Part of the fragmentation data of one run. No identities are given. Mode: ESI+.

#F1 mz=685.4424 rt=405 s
136.049 3
188.904 3
190.897 4
216.927 3
256.826 3
279.091 4
284.823 4
343.875 3
445.111 3
496.276 3
665.567 4
671.423 3
683.432 4
685.436 100

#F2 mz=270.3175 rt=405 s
121.095 6
134.999 7
186.221 16
194.119 9
211.025 8
215.009 9
226.129 12
248.946 9
254.257 8
270.319 100

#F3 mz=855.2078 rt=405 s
299.738 12
300.062 23
301.078 15
352.806 12
357.074 18
371.096 25
372.101 25
373.097 21
430.089 17
445.135 14
447.138 13
720.850 12
816.213 15
855.207 100

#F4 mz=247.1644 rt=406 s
80.947 17
124.087 100
125.088 12
135.970 3
148.095 4
165.113 10
189.110 4
193.958 5
206.148 6

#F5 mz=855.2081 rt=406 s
190.905 7
216.918 7
223.064 8
300.064 7
355.072 18
356.109 6
357.062 9
359.029 7
371.106 17
372.103 10
429.089 7
446.119 14
447.112 9
855.209 100

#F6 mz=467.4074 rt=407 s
80.946 17
181.947 7
184.884 8
210.888 7
240.964 14
263.105 8
264.848 11
290.893 12
298.983 7
312.784 10
428.995 12
433.375 8
465.394 8
467.405 100

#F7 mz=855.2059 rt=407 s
216.924 9
355.074 18
359.027 9
360.031 7
371.104 18
372.112 9
373.101 6
445.755 6
446.121 9
447.129 10
503.106 7
504.096 9
529.806 7
855.202 100

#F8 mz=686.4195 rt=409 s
113.063 58
180.876 55
216.914 48
231.097 48
250.173 56
298.864 61
300.851 53
399.042 52
410.765 58
432.067 100
513.265 50
636.104 52
680.398 58
684.426 73

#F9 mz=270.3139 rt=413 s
82.949 5
148.091 7
189.113 11
254.250 7
270.317 100

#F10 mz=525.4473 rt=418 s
80.946 19
115.965 9
182.896 9
187.020 10
190.902 21
191.898 7
194.871 7
299.124 7
301.084 7
340.787 10
471.043 11
507.433 7
522.604 22
525.448 100

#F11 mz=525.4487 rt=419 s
80.949 6
82.944 11
129.945 6
158.962 13
190.902 23
233.908 6
235.042 6
261.997 7
491.805 6
522.497 6
522.596 23
523.229 6
523.598 7
525.446 100

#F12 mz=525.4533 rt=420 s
109.039 6
167.932 5
187.991 8
190.905 13
208.913 9
216.922 5
226.955 6
320.870 5
465.940 6
522.593 30
523.429 7
523.535 5
523.598 16
525.450 100

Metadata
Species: Homo sapiens
Mass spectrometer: maXis
Preparation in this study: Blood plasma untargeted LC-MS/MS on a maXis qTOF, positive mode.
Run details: material: blood plasma; method: LC-MS/MS positive mode maXis; clinical group: after antibiotics; time: 360 min after dosing; treatment: probe drugs (omeprazole, dextromethorphan, caffeine, midazolam)
Study: INN - Drug Metabolism Blood
Tags: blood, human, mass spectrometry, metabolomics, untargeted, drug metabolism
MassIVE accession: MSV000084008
